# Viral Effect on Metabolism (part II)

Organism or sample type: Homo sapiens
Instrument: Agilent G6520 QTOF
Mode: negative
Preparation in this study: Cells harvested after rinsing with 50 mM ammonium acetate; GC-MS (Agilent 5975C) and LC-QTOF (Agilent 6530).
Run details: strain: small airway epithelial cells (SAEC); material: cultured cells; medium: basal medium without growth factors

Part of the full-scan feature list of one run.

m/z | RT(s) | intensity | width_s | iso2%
499.279 | 1231 | 8.2e2 | 22 | -
255.023 | 1231 | 7.8e2 | 16 | -
492.330 | 1232 | 7.9e2 | 19 | -
461.288 | 1233 | 1.5e3 | 30 | -
209.067 | 1233 | 1.3e3 | 11 | -
365.230 | 1233 | 1.3e3 | 9 | -
490.306 | 1233 | 8.2e2 | 18 | -
318.148 | 1233 | 7.4e2 | 47 | -
358.875 | 1234 | 8.0e2 | 13 | -
263.036 | 1235 | 9.9e2 | 44 | -
321.197 | 1235 | 8.4e2 | 38 | -
463.285 | 1236 | 1.2e3 | 6 | -
409.275 | 1236 | 9.7e2 | 9 | -
249.019 | 1237 | 1.6e3 | 11 | -
259.921 | 1237 | 1.3e3 | 61 | -
98.952 | 1237 | 1.1e3 | 100 | -
275.105 | 1237 | 9.4e2 | 52 | -
205.053 | 1237 | 7.4e2 | 76 | -
337.231 | 1238 | 8.3e2 | 15 | -
232.176 | 1238 | 7.6e2 | 8 | -
391.251 | 1239 | 1.3e3 | 66 | -
301.235 | 1239 | 7.7e2 | 46 | -
423.275 | 1240 | 1.4e3 | 40 | -
137.936 | 1240 | 1.0e3 | 68 | -
415.280 | 1240 | 8.0e2 | 4 | -
312.986 | 1241 | 9.2e2 | 46 | -
477.321 | 1241 | 7.8e2 | 4 | -
406.245 | 1241 | 7.4e2 | 38 | -
241.216 | 1242 | 9.8e2 | 45 | -
358.879 | 1242 | 9.4e2 | 28 | -
414.253 | 1242 | 8.2e2 | 75 | -
780.021 | 1243 | 8.7e2 | 10 | -
123.033 | 1245 | 9.5e2 | 25 | -
445.290 | 1247 | 7.9e2 | 6 | -
487.279 | 1248 | 7.4e2 | 19 | -
234.923 | 1249 | 1.5e3 | 90 | -
214.912 | 1249 | 1.1e3 | 30 | -
565.319 | 1249 | 8.7e2 | 10 | -
352.857 | 1249 | 8.6e2 | 42 | -
253.069 | 1249 | 8.5e2 | 26 | -
188.939 | 1249 | 8.3e2 | 60 | -
192.069 | 1250 | 8.9e2 | 29 | -
132.996 | 1250 | 8.5e2 | 24 | -
197.037 | 1251 | 1.1e3 | 8 | -
338.894 | 1251 | 1.1e3 | 44 | -
297.202 | 1252 | 9.6e2 | 26 | -
356.993 | 1252 | 9.1e2 | 33 | -
116.998 | 1253 | 9.5e2 | 20 | -
196.995 | 1253 | 8.7e2 | 8 | -
196.904 | 1253 | 8.0e2 | 7 | -
565.329 | 1253 | 7.4e2 | 10 | -
173.078 | 1254 | 9.8e2 | 103 | -
957.969 | 1256 | 1.6e3 | 4 | -
1041.039 | 1256 | 1.5e3 | 20 | -
609.350 | 1256 | 1.4e3 | 67 | -
463.286 | 1256 | 1.2e3 | 22 | -
253.216 | 1256 | 1.2e3 | 32 | -
119.136 | 1256 | 1.1e3 | 50 | -
281.246 | 1256 | 1.1e3 | 23 | -
409.281 | 1256 | 1.0e3 | 35 | -
1062.019 | 1256 | 1.0e3 | 114 | -
691.973 | 1256 | 9.0e2 | 32 | -
499.274 | 1256 | 8.4e2 | 11 | -
114.926 | 1257 | 1.3e3 | 10 | -
337.235 | 1257 | 1.1e3 | 29 | -
214.917 | 1257 | 1.1e3 | 7 | -
112.986 | 1257 | 8.9e2 | 17 | -
706.994 | 1257 | 8.8e2 | 97 | -
270.884 | 1257 | 8.6e2 | 18 | -
414.249 | 1257 | 7.7e2 | 7 | -
123.035 | 1258 | 8.9e2 | 19 | -
94.981 | 1258 | 8.1e2 | 30 | -
365.243 | 1259 | 1.2e3 | 4 | -
417.269 | 1259 | 7.4e2 | 13 | -
176.979 | 1260 | 9.3e2 | 10 | -
565.320 | 1260 | 8.0e2 | 9 | -
232.176 | 1261 | 1.1e3 | 23 | -
134.969 | 1262 | 1.2e3 | 22 | -
624.408 | 1262 | 7.6e2 | 26 | -
209.069 | 1263 | 1.1e3 | 49 | -
263.037 | 1263 | 9.1e2 | 13 | -
356.994 | 1263 | 8.4e2 | 11 | -
196.992 | 1263 | 7.7e2 | 12 | -
352.857 | 1264 | 1.2e3 | 11 | -
461.290 | 1266 | 1.1e3 | 9 | -
235.182 | 1266 | 9.1e2 | 6 | -
275.109 | 1266 | 7.5e2 | 9 | -
487.278 | 1267 | 7.5e2 | 11 | -
214.914 | 1268 | 1.1e3 | 17 | -
432.267 | 1268 | 1.0e3 | 49 | -
253.073 | 1268 | 8.0e2 | 20 | -
499.268 | 1268 | 7.5e2 | 9 | -
204.912 | 1269 | 1.1e3 | 5 | -
474.839 | 1269 | 9.1e2 | 50 | -
280.902 | 1269 | 8.4e2 | 56 | -
294.889 | 1269 | 7.8e2 | 15 | -
521.981 | 1270 | 1.4e3 | 7 | -
254.904 | 1270 | 8.4e2 | 15 | -
270.880 | 1271 | 1.0e3 | 17 | -
358.877 | 1271 | 9.7e2 | 8 | -
380.901 | 1271 | 9.6e2 | 48 | -
293.889 | 1271 | 8.2e2 | 28 | -
173.088 | 1274 | 8.6e2 | 6 | -
134.982 | 1275 | 1.4e3 | 5 | -
582.401 | 1275 | 1.2e3 | 6 | -
474.863 | 1275 | 1.0e3 | 5 | -
123.043 | 1275 | 9.0e2 | 5 | -
487.304 | 1275 | 7.6e2 | 6 | -
192.915 | 1276 | 1.3e3 | 5 | -
419.298 | 1276 | 1.0e3 | 5 | -
565.351 | 1276 | 9.6e2 | 5 | -
291.229 | 1276 | 7.8e2 | 5 | -
255.042 | 1276 | 7.4e2 | 5 | -
624.438 | 1276 | 7.4e2 | 6 | -
338.914 | 1277 | 1.2e3 | 5 | -
260.934 | 1277 | 1.1e3 | 6 | -
297.219 | 1277 | 1.0e3 | 4 | -
274.896 | 1277 | 9.5e2 | 5 | -
275.123 | 1277 | 9.3e2 | 5 | -
171.149 | 1277 | 9.2e2 | 6 | -
94.988 | 1277 | 8.2e2 | 6 | -
59.019 | 1278 | 1.5e3 | 6 | -
461.315 | 1278 | 1.2e3 | 5 | -
192.082 | 1278 | 9.0e2 | 5 | -
263.056 | 1278 | 8.8e2 | 6 | -
352.878 | 1278 | 8.2e2 | 4 | -
418.273 | 1278 | 7.6e2 | 4 | -
448.269 | 1282 | 9.8e2 | 81 | -
450.312 | 1283 | 1.4e3 | 16 | -
364.236 | 1283 | 1.2e3 | 7 | -
418.250 | 1283 | 7.9e2 | 19 | -
459.310 | 1284 | 1.7e3 | 111 | -
463.284 | 1284 | 1.1e3 | 25 | -
176.981 | 1285 | 8.0e2 | 14 | -
473.279 | 1286 | 1.6e3 | 66 | -
432.266 | 1286 | 1.1e3 | 36 | -
197.036 | 1286 | 9.0e2 | 12 | -
608.382 | 1286 | 8.7e2 | 16 | -
188.939 | 1286 | 8.1e2 | 17 | -
205.054 | 1286 | 7.5e2 | 20 | -
583.337 | 1287 | 1.0e3 | 9 | -
271.079 | 1287 | 8.0e2 | 19 | -
274.880 | 1288 | 1.2e3 | 17 | -
214.914 | 1288 | 1.2e3 | 38 | -
195.033 | 1288 | 8.6e2 | 16 | -
174.060 | 1290 | 1.5e3 | 14 | -
364.240 | 1290 | 1.3e3 | 14 | -
209.070 | 1290 | 1.3e3 | 30 | -
599.377 | 1290 | 1.3e3 | 93 | -
312.985 | 1290 | 1.0e3 | 31 | -
137.937 | 1290 | 1.0e3 | 16 | -
196.993 | 1290 | 1.0e3 | 8 | -
196.904 | 1290 | 8.7e2 | 26 | -
259.921 | 1291 | 1.3e3 | 12 | -
204.913 | 1291 | 1.2e3 | 53 | -
591.334 | 1291 | 1.1e3 | 45 | -
489.285 | 1291 | 9.1e2 | 10 | -
417.270 | 1291 | 8.4e2 | 21 | -
168.967 | 1291 | 7.4e2 | 11 | -
275.105 | 1292 | 8.3e2 | 28 | -
417.265 | 1292 | 7.5e2 | 7 | -
115.077 | 1292 | 7.4e2 | 18 | -
134.970 | 1293 | 1.4e3 | 48 | -
293.890 | 1293 | 1.0e3 | 20 | -
391.249 | 1293 | 1.0e3 | 40 | -
214.916 | 1293 | 1.0e3 | 10 | -
583.345 | 1293 | 9.6e2 | 9 | -
123.034 | 1293 | 9.1e2 | 27 | -
419.272 | 1293 | 8.7e2 | 15 | -
445.289 | 1293 | 7.9e2 | 15 | -
235.180 | 1295 | 9.9e2 | 43 | -
272.881 | 1295 | 7.5e2 | 23 | -
276.222 | 1296 | 1.4e3 | 101 | -
582.373 | 1296 | 1.3e3 | 7 | -
318.883 | 1296 | 8.4e2 | 8 | -
365.234 | 1297 | 1.2e3 | 7 | -
253.072 | 1298 | 1.0e3 | 28 | -
414.873 | 1299 | 9.1e2 | 25 | -
232.176 | 1299 | 7.4e2 | 27 | -
176.976 | 1300 | 1.0e3 | 28 | -
365.242 | 1301 | 8.6e2 | 5 | -
284.265 | 1302 | 1.3e3 | 6 | -
255.023 | 1302 | 7.7e2 | 37 | -
461.284 | 1303 | 1.1e3 | 45 | -
583.342 | 1303 | 8.9e2 | 62 | -
263.037 | 1304 | 9.7e2 | 27 | -
132.995 | 1304 | 9.0e2 | 31 | -
293.893 | 1304 | 8.8e2 | 7 | -
291.213 | 1304 | 8.2e2 | 26 | -
271.085 | 1304 | 7.9e2 | 18 | -
281.248 | 1304 | 7.6e2 | 26 | -
216.923 | 1304 | 7.4e2 | 9 | -
205.054 | 1305 | 8.3e2 | 31 | -
610.350 | 1305 | 8.1e2 | 10 | -
475.300 | 1306 | 9.0e2 | 81 | -
474.276 | 1307 | 8.1e2 | 7 | -
365.239 | 1308 | 1.0e3 | 4 | -
416.961 | 1308 | 7.9e2 | 59 | -
398.863 | 1309 | 9.8e2 | 37 | -
450.311 | 1310 | 1.3e3 | 37 | -
253.068 | 1310 | 9.5e2 | 41 | -
582.370 | 1311 | 1.3e3 | 95 | -
263.034 | 1311 | 1.0e3 | 16 | -
294.891 | 1311 | 9.0e2 | 35 | -
167.025 | 1312 | 1.3e3 | 51 | -
461.292 | 1313 | 1.0e3 | 9 | -
116.998 | 1313 | 9.4e2 | 8 | -
173.077 | 1314 | 1.0e3 | 35 | -
318.888 | 1314 | 9.0e2 | 33 | -
288.916 | 1316 | 1.1e3 | 8 | -
409.279 | 1317 | 8.8e2 | 70 | -
415.279 | 1317 | 7.4e2 | 52 | -
608.381 | 1318 | 7.7e2 | 73 | -
499.273 | 1319 | 7.8e2 | 20 | -
432.266 | 1320 | 9.9e2 | 10 | -
192.069 | 1321 | 1.1e3 | 216 | -
198.955 | 1322 | 1.5e3 | 55 | -
214.912 | 1322 | 1.2e3 | 16 | -
199.171 | 1322 | 8.6e2 | 17 | -
254.905 | 1323 | 1.0e3 | 72 | -
297.205 | 1323 | 9.1e2 | 6 | -
397.863 | 1325 | 1.4e3 | 52 | -
263.039 | 1325 | 1.0e3 | 7 | -
417.270 | 1325 | 7.8e2 | 22 | -
473.284 | 1326 | 1.4e3 | 27 | -
195.035 | 1326 | 9.7e2 | 24 | -
196.904 | 1326 | 9.4e2 | 20 | -
255.024 | 1326 | 7.4e2 | 18 | -
347.210 | 1327 | 9.2e2 | 63 | -
293.890 | 1328 | 1.2e3 | 36 | -
391.248 | 1328 | 9.3e2 | 40 | -
434.973 | 1328 | 7.6e2 | 4 | -
195.031 | 1328 | 7.4e2 | 10 | -
609.350 | 1329 | 1.4e3 | 74 | -
270.936 | 1329 | 7.5e2 | 22 | -
173.076 | 1330 | 9.9e2 | 9 | -
450.316 | 1331 | 1.2e3 | 28 | -
583.335 | 1332 | 1.0e3 | 7 | -
235.181 | 1332 | 8.0e2 | 33 | -
325.015 | 1333 | 7.5e2 | 11 | -
489.287 | 1334 | 8.4e2 | 15 | -
214.914 | 1335 | 1.5e3 | 43 | -
116.998 | 1335 | 1.0e3 | 31 | -
397.865 | 1337 | 1.1e3 | 5 | -
463.284 | 1337 | 1.0e3 | 25 | -
168.964 | 1337 | 8.6e2 | 62 | -
389.267 | 1337 | 7.7e2 | 44 | -
298.911 | 1337 | 7.5e2 | 54 | -
494.940 | 1338 | 7.5e2 | 37 | -
204.913 | 1339 | 1.1e3 | 88 | -
278.153 | 1339 | 8.1e2 | 73 | -
380.902 | 1340 | 1.3e3 | 61 | -
167.023 | 1340 | 1.2e3 | 26 | -
379.908 | 1340 | 8.2e2 | 22 | -
461.288 | 1341 | 1.1e3 | 60 | -
582.365 | 1341 | 1.1e3 | 9 | -
155.063 | 1341 | 8.1e2 | 9 | -
434.974 | 1341 | 7.8e2 | 9 | -
908.052 | 1341 | 7.7e2 | 84 | -
318.888 | 1342 | 1.2e3 | 20 | -
196.993 | 1343 | 9.4e2 | 46 | -
216.916 | 1343 | 7.4e2 | 13 | -
209.070 | 1345 | 1.2e3 | 36 | -
168.962 | 1345 | 8.5e2 | 7 | -
271.084 | 1345 | 7.9e2 | 16 | -
312.984 | 1346 | 1.2e3 | 15 | -
270.883 | 1347 | 1.2e3 | 19 | -
297.028 | 1347 | 8.6e2 | 8 | -
197.038 | 1348 | 1.4e3 | 68 | -
284.267 | 1348 | 1.3e3 | 46 | -
345.014 | 1349 | 9.2e2 | 32 | -
176.975 | 1350 | 9.1e2 | 7 | -
288.911 | 1351 | 1.4e3 | 70 | -
271.027 | 1351 | 1.2e3 | 76 | -
284.265 | 1352 | 1.6e3 | 9 | -
116.072 | 1354 | 8.1e2 | 18 | -
260.919 | 1355 | 1.3e3 | 90 | -
253.071 | 1355 | 9.9e2 | 16 | -
330.999 | 1355 | 7.8e2 | 37 | -
123.034 | 1356 | 9.7e2 | 50 | -
117.002 | 1356 | 8.8e2 | 6 | -
288.908 | 1358 | 1.4e3 | 8 | -
254.903 | 1358 | 1.2e3 | 8 | -
494.935 | 1358 | 7.5e2 | 29 | -
209.068 | 1359 | 1.2e3 | 31 | -
197.035 | 1359 | 1.1e3 | 19 | -
473.275 | 1360 | 1.3e3 | 26 | -
167.024 | 1360 | 1.3e3 | 27 | -
272.881 | 1360 | 9.3e2 | 44 | -
441.873 | 1360 | 8.1e2 | 56 | -
379.904 | 1360 | 7.9e2 | 12 | -
591.335 | 1361 | 9.7e2 | 83 | -
463.291 | 1362 | 1.1e3 | 9 | -
195.031 | 1362 | 8.1e2 | 24 | -
196.903 | 1363 | 1.0e3 | 25 | -
592.331 | 1363 | 8.4e2 | 88 | -
374.856 | 1363 | 7.7e2 | 18 | -
235.183 | 1363 | 7.5e2 | 14 | -
318.886 | 1364 | 1.2e3 | 25 | -
227.201 | 1365 | 1.2e3 | 86 | -
418.254 | 1365 | 8.2e2 | 14 | -
297.026 | 1365 | 8.1e2 | 12 | -
578.814 | 1367 | 1.1e3 | 36 | -
450.310 | 1367 | 9.8e2 | 20 | -
176.977 | 1369 | 9.2e2 | 10 | -
380.897 | 1370 | 1.2e3 | 7 | -
365.233 | 1370 | 8.0e2 | 6 | -
255.023 | 1372 | 9.8e2 | 34 | -
473.844 | 1372 | 9.0e2 | 44 | -
325.021 | 1372 | 7.7e2 | 28 | -
500.837 | 1373 | 8.5e2 | 32 | -
577.821 | 1375 | 7.6e2 | 5 | -
476.337 | 1377 | 1.3e3 | 18 | -
175.163 | 1377 | 1.3e3 | 122 | -
450.315 | 1377 | 1.1e3 | 15 | -
312.903 | 1378 | 8.5e2 | 16 | -
298.913 | 1378 | 7.8e2 | 17 | -
254.906 | 1380 | 1.3e3 | 44 | -
473.284 | 1380 | 1.2e3 | 12 | -
475.844 | 1380 | 1.1e3 | 18 | -
311.901 | 1380 | 7.9e2 | 38 | -
134.971 | 1382 | 1.6e3 | 104 | -
209.070 | 1382 | 1.4e3 | 18 | -
272.935 | 1382 | 7.7e2 | 39 | -
263.042 | 1384 | 9.0e2 | 15 | -
391.247 | 1384 | 8.5e2 | 47 | -
475.301 | 1384 | 8.3e2 | 55 | -
288.911 | 1385 | 1.6e3 | 39 | -
473.277 | 1385 | 1.2e3 | 33 | -
1041.041 | 1385 | 7.9e2 | 71 | -
908.045 | 1385 | 7.9e2 | 10 | -
167.025 | 1386 | 9.1e2 | 31 | -
234.048 | 1386 | 7.9e2 | 36 | -
374.853 | 1386 | 7.6e2 | 21 | -
197.037 | 1387 | 1.1e3 | 33 | -
271.028 | 1388 | 1.2e3 | 24 | -
196.908 | 1388 | 9.3e2 | 11 | -
476.334 | 1389 | 1.1e3 | 27 | -
276.222 | 1390 | 1.1e3 | 41 | -
345.010 | 1390 | 8.5e2 | 30 | -
115.076 | 1390 | 7.4e2 | 56 | -
535.805 | 1391 | 8.4e2 | 30 | -
780.027 | 1392 | 1.3e3 | 340 | -
337.237 | 1392 | 9.9e2 | 18 | -
318.264 | 1392 | 8.0e2 | 5 | -
448.269 | 1392 | 7.6e2 | 30 | -
209.067 | 1394 | 1.2e3 | 9 | -
253.217 | 1394 | 9.8e2 | 111 | -
364.237 | 1394 | 8.3e2 | 16 | -
241.215 | 1394 | 7.7e2 | 18 | -
205.054 | 1394 | 7.7e2 | 33 | -
202.053 | 1395 | 7.8e2 | 10 | -
417.275 | 1395 | 7.6e2 | 4 | -
459.309 | 1396 | 1.1e3 | 10 | -
450.309 | 1397 | 8.5e2 | 13 | -
176.980 | 1399 | 8.6e2 | 17 | -
457.834 | 1399 | 8.2e2 | 9 | -
354.859 | 1399 | 8.0e2 | 15 | -
423.272 | 1400 | 1.3e3 | 30 | -
459.313 | 1401 | 1.4e3 | 14 | -
271.028 | 1401 | 1.2e3 | 6 | -
311.905 | 1401 | 8.0e2 | 8 | -
271.082 | 1401 | 7.7e2 | 7 | -
318.887 | 1402 | 1.5e3 | 48 | -
500.838 | 1402 | 9.2e2 | 21 | -
235.180 | 1402 | 7.5e2 | 21 | -
255.021 | 1403 | 9.0e2 | 20 | -
117.001 | 1404 | 8.6e2 | 7 | -
280.903 | 1404 | 7.4e2 | 29 | -
582.369 | 1405 | 9.2e2 | 55 | -
121.130 | 1407 | 1.3e3 | 7 | -
116.996 | 1407 | 9.3e2 | 11 | -
260.919 | 1408 | 1.5e3 | 59 | -
132.996 | 1408 | 8.3e2 | 21 | -
337.233 | 1409 | 9.5e2 | 68 | -
374.854 | 1409 | 8.3e2 | 78 | -
168.964 | 1410 | 9.0e2 | 28 | -
535.808 | 1411 | 8.2e2 | 16 | -
473.844 | 1412 | 1.3e3 | 69 | -
435.289 | 1412 | 1.2e3 | 23 | -
271.030 | 1413 | 1.3e3 | 9 | -
459.308 | 1413 | 1.2e3 | 24 | -
330.997 | 1413 | 9.6e2 | 40 | -
216.919 | 1413 | 8.0e2 | 27 | -
298.914 | 1414 | 7.8e2 | 23 | -
442.868 | 1414 | 7.7e2 | 67 | -
379.911 | 1414 | 7.5e2 | 10 | -
517.850 | 1415 | 1.0e3 | 233 | -
365.248 | 1415 | 7.8e2 | 26 | -
297.028 | 1416 | 9.8e2 | 29 | -
473.281 | 1417 | 1.1e3 | 52 | -
286.047 | 1417 | 9.1e2 | 12 | -
196.907 | 1418 | 1.3e3 | 10 | -
435.280 | 1418 | 1.3e3 | 5 | -
276.930 | 1418 | 7.6e2 | 9 | -
459.314 | 1419 | 1.3e3 | 26 | -
706.993 | 1419 | 8.7e2 | 142 | -
578.815 | 1420 | 1.4e3 | 206 | -
391.248 | 1420 | 8.3e2 | 38 | -
255.025 | 1421 | 9.0e2 | 19 | -
